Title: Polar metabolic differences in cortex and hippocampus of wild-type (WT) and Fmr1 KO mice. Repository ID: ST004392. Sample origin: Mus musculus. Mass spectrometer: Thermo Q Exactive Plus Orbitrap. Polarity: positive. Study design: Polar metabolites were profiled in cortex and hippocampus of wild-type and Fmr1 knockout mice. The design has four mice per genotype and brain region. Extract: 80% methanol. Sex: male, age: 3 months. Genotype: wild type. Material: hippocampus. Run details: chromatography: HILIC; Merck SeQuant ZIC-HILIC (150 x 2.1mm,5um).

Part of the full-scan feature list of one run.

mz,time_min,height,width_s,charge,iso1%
575.124,5.76,9.6e5,27,1,25
72.081,5.76,7.1e5,10,-,-
212.095,5.79,1.6e7,133,1,8
138.055,5.79,5.8e6,9,-,-
119.090,5.79,4.8e6,10,1,9
171.149,5.79,3.8e6,17,-,-
248.149,5.79,2.3e6,27,1,14
104.053,5.79,1.6e6,10,1,6
110.035,5.79,7.6e5,22,-,-
328.136,5.79,6.9e5,32,-,-
118.082,5.79,6.0e5,17,-,-
150.058,5.81,1.3e7,19,1,5
270.091,5.81,2.1e6,22,-,-
137.041,5.81,1.3e6,19,-,-
84.045,5.81,1.0e6,22,-,-
314.145,5.81,8.7e5,24,-,-
141.066,5.81,7.3e5,22,-,-
138.049,5.84,8.1e6,6,1,4
133.032,5.84,4.8e6,12,1,5
307.044,5.84,4.7e6,36,1,11
104.053,5.86,1.6e6,9,-,-
473.177,5.88,7.0e5,16,1,24
291.070,5.91,8.1e6,37,1,10
188.071,5.93,7.9e6,19,1,11
130.050,5.93,4.2e6,14,1,5
189.087,5.96,6.2e6,23,1,8
205.097,5.96,4.0e6,19,1,12
172.060,5.96,1.5e6,26,1,9
84.045,5.98,1.3e6,16,1,6
144.982,6.00,1.4e6,6,-,-
512.174,6.00,8.9e5,17,1,27
138.055,6.05,2.1e7,20,1,8
201.087,6.05,4.8e6,25,1,9
245.161,6.05,1.1e6,26,1,13
184.060,6.05,7.8e5,33,1,11
123.055,6.08,2.0e6,6,-,-
130.159,6.08,1.3e6,87,1,10
778.219,6.08,5.8e5,9,-,-
171.149,6.12,3.9e6,12,-,-
114.092,6.12,6.9e5,186,-,-
215.154,6.15,7.8e5,9,-,-
185.111,6.15,6.9e5,16,-,-
282.119,6.17,2.7e6,20,1,11
139.050,6.20,1.1e6,19,1,7
112.051,6.22,2.3e7,20,1,4
487.178,6.22,1.0e7,17,1,20
244.093,6.22,6.8e6,20,1,10
123.055,6.25,2.1e6,9,-,-
266.074,6.25,1.8e6,26,1,11
113.000,6.27,1.5e6,22,-,-
224.128,6.29,2.1e6,225,1,14
224.113,6.29,1.0e6,26,1,9
187.037,6.29,7.0e5,20,-,-
157.061,6.32,2.5e6,19,1,6
144.982,6.32,8.3e5,6,-,-
194.118,6.32,5.8e5,219,-,-
104.071,6.37,3.8e6,13,1,4
148.097,6.39,8.8e5,20,1,7
204.087,6.46,1.0e6,39,1,7
170.092,6.49,1.9e6,10,-,-
130.086,6.51,3.6e6,19,1,7
244.079,6.51,1.6e6,20,1,10
84.081,6.51,8.5e5,20,1,8
72.081,6.56,6.1e6,12,1,5
113.108,6.56,3.3e6,54,1,7
170.092,6.58,2.3e6,6,-,-
234.077,6.58,1.2e6,78,-,-
166.072,6.63,1.1e6,22,1,8
116.071,6.66,4.9e7,7,-,-
152.057,6.66,6.7e6,9,-,-
113.108,6.73,2.8e6,6,-,-
116.071,6.75,7.4e7,6,-,-
152.057,6.75,7.6e6,7,1,6
284.099,6.75,4.3e6,22,1,11
322.055,6.78,2.2e6,23,1,12
189.123,6.78,6.0e5,20,-,-
162.112,6.80,3.1e7,6,-,-
198.089,6.80,7.9e6,23,1,7
306.081,6.80,3.8e6,23,1,12
241.154,6.80,3.6e6,25,1,14
74.097,6.80,3.4e6,77,-,-
146.118,6.80,2.5e6,4,-,-
116.071,6.83,8.9e7,9,1,0
70.066,6.83,5.7e6,19,1,8
170.092,6.83,2.7e6,25,1,8
98.985,6.83,9.3e5,23,-,-
160.097,6.83,7.2e5,19,-,-
117.074,6.85,5.1e6,12,1,3
136.076,6.87,3.3e6,9,-,-
116.067,6.87,6.4e5,12,-,-
231.170,6.90,2.3e6,23,1,12
123.044,6.92,1.9e6,17,1,8
165.054,6.95,3.4e6,17,1,11
119.049,6.95,1.1e6,17,-,-
143.081,6.95,1.0e6,12,-,-
182.081,6.99,1.0e7,17,1,10
91.055,6.99,1.1e6,23,1,9
250.051,6.99,7.0e5,78,-,-
171.149,7.02,3.7e6,45,-,-
229.155,7.02,1.4e6,22,1,12
143.081,7.02,1.3e6,10,1,8
147.044,7.02,1.0e6,16,1,12
161.092,7.02,7.2e5,17,-,-
146.081,7.04,2.3e6,16,1,7
190.144,7.04,7.3e5,19,-,-
155.154,7.09,1.5e6,10,-,-
104.071,7.09,1.3e6,9,-,-
144.982,7.09,8.7e5,6,-,-
139.123,7.09,8.6e5,74,-,-
100.112,7.09,6.2e5,160,-,-
88.076,7.11,3.1e6,16,-,-
122.081,7.11,3.1e6,17,1,6
162.118,7.11,2.9e6,13,1,7
113.108,7.11,2.4e6,19,-,-
102.092,7.14,1.3e6,11,1,9
162.112,7.16,4.1e8,13,1,8
146.118,7.16,5.3e7,11,1,0
160.133,7.16,1.3e7,19,1,8
157.080,7.16,3.2e6,9,-,-
111.092,7.16,2.0e6,27,-,-
158.096,7.16,1.7e6,10,-,-
385.128,7.16,1.6e6,20,1,18
163.109,7.16,1.4e6,20,-,-
185.111,7.16,1.4e6,6,-,-
104.107,7.16,6.3e5,11,-,-
103.039,7.16,5.8e5,19,-,-
147.121,7.18,4.1e6,20,1,4
175.108,7.26,2.9e6,17,1,9
144.982,7.26,7.9e5,6,-,-
215.154,7.30,1.6e6,6,-,-
166.053,7.30,7.6e5,16,-,-
88.076,7.33,3.2e6,36,-,-
123.055,7.33,2.1e6,48,-,-
104.071,7.33,1.6e6,38,1,5
574.094,7.35,3.0e6,25,1,18
113.108,7.35,2.5e6,33,-,-
276.144,7.35,6.7e5,22,1,13
247.058,7.45,1.0e6,15,1,9
168.077,7.47,7.8e5,13,-,-
259.092,7.47,6.1e5,15,1,11
241.129,7.52,2.7e6,16,1,11
277.089,7.55,1.6e6,16,1,10
171.149,7.62,3.5e6,7,-,-
205.068,7.62,1.9e6,13,1,7
300.165,7.62,6.9e5,19,1,13
74.097,7.64,3.0e6,36,-,-
263.074,7.67,6.3e5,16,-,-
362.101,7.69,7.0e5,20,1,14
191.103,7.74,1.9e6,14,1,8
380.112,7.74,1.1e6,17,1,15
280.092,7.76,2.2e6,14,1,8
336.087,7.76,2.0e6,11,1,12
265.085,7.76,6.8e5,17,-,-
90.055,7.79,4.0e6,4,-,-
274.092,7.79,3.6e6,14,1,12
114.066,7.79,2.6e6,6,-,-
133.074,7.79,2.4e6,4,-,-
113.108,7.79,2.2e6,20,-,-
292.102,7.79,2.0e6,13,1,13
332.095,7.79,1.1e6,16,1,17
310.113,7.81,2.9e6,13,1,12
362.083,7.81,1.9e6,14,-,-
255.145,7.81,1.4e6,13,1,12
174.087,7.81,1.1e6,14,-,-
284.106,7.81,9.6e5,23,-,-
104.107,7.84,7.1e6,10,1,8
184.073,7.84,1.2e6,20,-,-
102.055,7.84,1.2e6,14,-,-
746.383,7.84,6.5e5,11,-,-
258.110,7.86,2.5e8,16,1,8
90.055,7.86,1.8e7,6,-,-
120.066,7.86,4.2e6,14,-,-
74.061,7.86,1.1e6,14,-,-
259.107,7.86,9.6e5,16,-,-
515.212,7.88,1.0e6,13,1,23
133.080,7.91,4.7e7,7,-,-
156.077,7.91,1.6e6,19,-,-
258.121,7.91,1.4e6,14,-,-
348.070,7.95,3.3e7,21,1,11
132.061,7.95,3.5e6,20,-,-
132.094,7.95,1.8e6,11,-,-
132.126,7.95,1.4e6,10,-,-
343.164,7.95,9.9e5,20,-,-
132.054,7.95,7.0e5,27,-,-
479.139,7.98,2.2e6,24,1,15
136.062,7.98,1.9e6,34,-,-
332.561,7.98,7.9e5,9,-,-
389.179,8.00,3.8e6,18,1,15
132.060,8.03,3.7e6,16,-,-
664.116,8.03,1.7e6,31,1,29
132.049,8.03,1.3e6,9,-,-
132.069,8.05,4.3e6,20,1,14
132.103,8.05,9.2e5,20,-,-
132.070,8.07,5.6e6,20,1,11
104.107,8.07,2.6e6,10,-,-
132.067,8.07,2.4e6,20,-,-
132.028,8.07,2.0e6,18,-,-
132.064,8.07,1.7e6,21,-,-
132.081,8.10,1.1e7,11,-,-
132.072,8.12,1.4e7,20,1,4
132.089,8.12,2.0e6,11,-,-
133.080,8.14,8.5e7,18,1,2
263.146,8.14,2.9e7,20,1,9
114.066,8.14,1.6e7,18,1,6
136.048,8.14,6.0e5,13,-,-
132.077,8.17,1.9e9,30,1,4
133.074,8.17,2.1e7,26,1,5
115.050,8.17,1.2e6,27,-,-
525.284,8.17,9.5e5,10,-,-
87.079,8.17,6.2e5,24,-,-
154.058,8.19,6.2e5,16,-,-
90.055,8.22,4.0e7,28,1,4
132.083,8.22,1.1e7,14,-,-
132.085,8.22,3.6e6,23,-,-
114.066,8.24,1.7e7,11,-,-
84.045,8.24,1.0e7,6,1,6
126.022,8.24,3.1e6,4,-,-
87.056,8.24,8.8e5,27,-,-
217.129,8.26,1.4e6,21,-,-
130.050,8.29,6.6e7,7,-,-
132.090,8.29,7.3e5,10,-,-
132.093,8.31,3.2e6,7,-,-
132.062,8.31,2.7e6,10,-,-
133.080,8.33,6.4e7,10,-,-
129.066,8.33,8.1e6,11,1,7
132.095,8.33,1.4e6,17,-,-
133.074,8.36,1.5e7,8,-,-
118.086,8.36,3.9e6,13,-,-
83.061,8.36,1.3e6,14,-,-
148.080,8.38,9.5e6,14,-,-
128.018,8.38,3.5e6,7,-,-
156.077,8.38,3.3e6,7,-,-
261.144,8.38,1.6e6,20,1,16
132.094,8.38,5.9e5,8,-,-
84.045,8.40,3.8e7,8,1,5
104.071,8.40,5.3e6,4,-,-
86.060,8.40,2.1e6,4,-,-
108.012,8.40,1.8e6,8,-,-
148.073,8.40,1.6e6,16,-,-
126.017,8.40,7.8e5,8,-,-
147.076,8.43,1.8e8,14,1,6
130.050,8.43,1.6e8,14,1,5
133.080,8.43,2.1e7,6,-,-
87.044,8.43,4.5e6,4,-,-
110.027,8.43,1.2e6,14,-,-
131.047,8.43,8.1e5,14,-,-
126.017,8.43,8.0e5,7,-,-
146.092,8.45,8.1e6,14,-,-
114.066,8.45,5.3e6,10,-,-
123.055,8.45,1.4e6,20,-,-
522.120,8.45,6.3e5,11,-,-
126.022,8.47,1.2e8,16,1,2
86.060,8.47,1.4e7,6,-,-
131.053,8.47,8.5e6,16,1,10
251.036,8.47,6.7e6,13,1,4
101.071,8.47,3.9e6,16,1,5
501.065,8.47,1.7e6,11,1,18
147.071,8.47,1.2e6,11,-,-
130.046,8.47,9.5e5,8,-,-
147.081,8.47,8.9e5,21,-,-
127.021,8.50,9.7e5,16,-,-
376.051,8.50,8.6e5,10,-,-
626.080,8.50,7.9e5,10,-,-
190.071,8.50,7.7e5,17,-,-
127.019,8.50,5.9e5,16,-,-
84.045,8.52,3.5e7,28,-,-
202.071,8.52,8.8e5,20,-,-
87.044,8.55,3.5e7,7,-,-
102.055,8.55,1.9e6,11,-,-
104.071,8.57,9.4e7,7,1,5
88.076,8.57,2.3e6,11,-,-
86.060,8.59,3.3e7,8,-,-
310.095,8.59,6.5e5,25,-,-
118.086,8.62,4.4e6,20,-,-
110.072,8.64,1.9e6,20,-,-
179.048,8.64,1.4e6,24,-,-
104.071,8.66,1.3e8,6,1,5
87.044,8.69,5.8e7,10,1,4
308.091,8.69,4.4e7,24,1,11
156.077,8.69,5.9e6,18,-,-
227.114,8.69,4.2e6,21,1,10
80.050,8.69,8.3e5,23,-,-
86.061,8.71,5.0e7,17,1,4
106.050,8.71,1.1e6,13,-,-
250.093,8.71,6.2e5,20,-,-
399.144,8.73,7.7e6,18,1,17
184.064,8.73,1.4e6,17,-,-
104.075,8.73,1.0e6,17,-,-
184.061,8.73,7.6e5,20,-,-
86.097,8.78,1.2e6,17,-,-
148.054,8.78,6.0e5,14,-,-
156.077,8.80,1.1e7,7,-,-
184.080,8.80,1.4e6,30,-,-
330.073,8.80,8.1e5,17,-,-
367.139,8.83,4.3e6,11,1,9
216.063,8.83,3.2e6,21,1,7
184.082,8.83,2.1e6,23,-,-
198.053,8.83,6.8e5,18,-,-
185.071,8.85,1.2e6,24,-,-
184.073,8.87,2.9e8,25,1,5
176.055,8.87,2.2e7,21,-,-
98.985,8.87,1.7e6,34,-,-
125.000,8.87,1.7e6,20,-,-
178.123,8.87,1.7e6,26,1,17
106.050,8.87,1.5e6,18,-,-
86.097,8.87,1.3e6,13,-,-
135.048,8.87,9.5e5,27,-,-
206.055,8.87,7.5e5,16,-,-
148.055,8.87,6.2e5,13,-,-
158.045,8.90,1.1e7,21,1,7
102.055,8.90,8.8e6,24,1,5
560.078,8.90,2.7e6,23,1,18
84.045,8.92,2.5e7,14,-,-
149.064,8.92,6.2e6,18,1,2
262.050,8.92,4.7e6,30,-,-
148.060,8.95,1.2e8,23,1,6
134.045,8.95,2.1e7,28,-,-
177.059,8.95,1.5e6,21,-,-
198.037,8.95,1.3e6,17,-,-
88.040,8.97,5.4e6,21,-,-
74.024,8.97,9.3e5,28,-,-
118.061,8.99,4.2e6,10,1,4
156.077,9.02,2.7e7,18,1,8
241.129,9.02,1.2e7,17,1,11
110.072,9.02,7.9e6,20,1,5
159.076,9.02,5.2e6,17,1,8
176.103,9.02,5.0e6,17,1,7
116.034,9.02,2.2e6,28,-,-
223.119,9.02,2.0e6,16,1,10
428.036,9.04,5.8e6,23,1,13
83.061,9.04,6.2e5,23,-,-
162.076,9.06,1.8e6,18,-,-
144.066,9.06,8.9e5,21,-,-
147.076,9.11,4.7e6,18,-,-
489.114,9.11,4.0e6,20,1,16
171.149,9.11,3.5e6,84,-,-
112.051,9.16,6.3e5,20,-,-
276.119,9.18,6.7e6,17,1,12
147.076,9.18,5.6e6,12,-,-
232.129,9.21,2.7e6,17,1,11
275.052,9.21,1.6e6,19,1,8
325.043,9.21,7.9e5,20,1,12
204.087,9.21,7.2e5,20,-,-
192.032,9.25,7.7e5,26,-,-
118.086,9.28,5.8e6,53,-,-
126.103,9.28,2.3e6,17,1,7
109.076,9.28,1.1e6,19,1,8
277.139,9.38,1.4e6,19,1,14
283.045,9.45,1.1e6,17,-,-
231.097,9.45,6.8e5,23,-,-
490.073,9.45,6.0e5,17,1,16
349.054,9.47,2.7e6,22,1,10
137.046,9.50,2.9e6,23,1,6
142.026,9.55,7.4e6,20,1,2
233.149,9.67,9.5e5,28,1,11
144.982,9.69,7.9e5,16,-,-
104.107,9.76,6.3e6,6,-,-
233.113,9.79,1.6e6,23,1,11
223.075,9.81,1.5e6,20,1,8
324.059,9.81,9.7e5,26,1,12
447.067,9.86,7.1e5,19,1,14
104.107,9.88,7.2e7,6,-,-
260.197,9.88,1.0e6,20,1,14
104.103,9.95,6.6e5,11,-,-
508.003,9.98,9.5e5,24,1,15
104.107,10.00,1.5e8,7,1,0
709.934,10.00,1.5e6,59,-,-
203.053,10.03,1.9e6,13,1,7
710.364,10.03,8.4e5,39,-,-
828.088,10.03,6.8e5,17,-,-
359.085,10.03,6.0e5,16,-,-
212.095,10.05,1.1e7,144,1,8
171.149,10.05,3.4e6,59,-,-
205.155,10.05,9.3e5,17,1,13
621.318,10.07,1.3e6,46,-,-
405.009,10.07,1.3e6,20,1,12
104.107,10.10,1.8e8,14,1,6
710.220,10.10,1.3e6,46,-,-
709.791,10.10,1.1e6,59,-,-
621.193,10.10,7.0e5,45,2,65
105.104,10.10,6.9e5,21,-,-
621.444,10.12,1.1e6,45,-,-
327.080,10.14,4.3e6,27,1,13
710.077,10.14,1.6e6,52,-,-
343.054,10.14,1.2e6,29,-,-
621.569,10.14,8.8e5,56,-,-
291.130,10.14,7.3e5,16,-,-
364.065,10.22,6.4e6,23,1,11
152.057,10.24,2.0e6,22,-,-
148.060,10.31,1.1e7,26,1,6
350.155,10.31,8.8e6,22,1,14
631.170,10.31,1.6e6,22,1,28
287.087,10.31,8.2e5,23,-,-
305.098,10.34,1.9e7,23,1,12
175.144,10.34,1.0e6,19,-,-
366.150,10.36,1.6e6,17,1,15
277.103,10.41,2.9e6,23,1,11
242.642,10.41,7.7e5,23,2,26
203.150,10.60,1.7e6,20,1,8
261.037,10.60,1.0e6,35,-,-
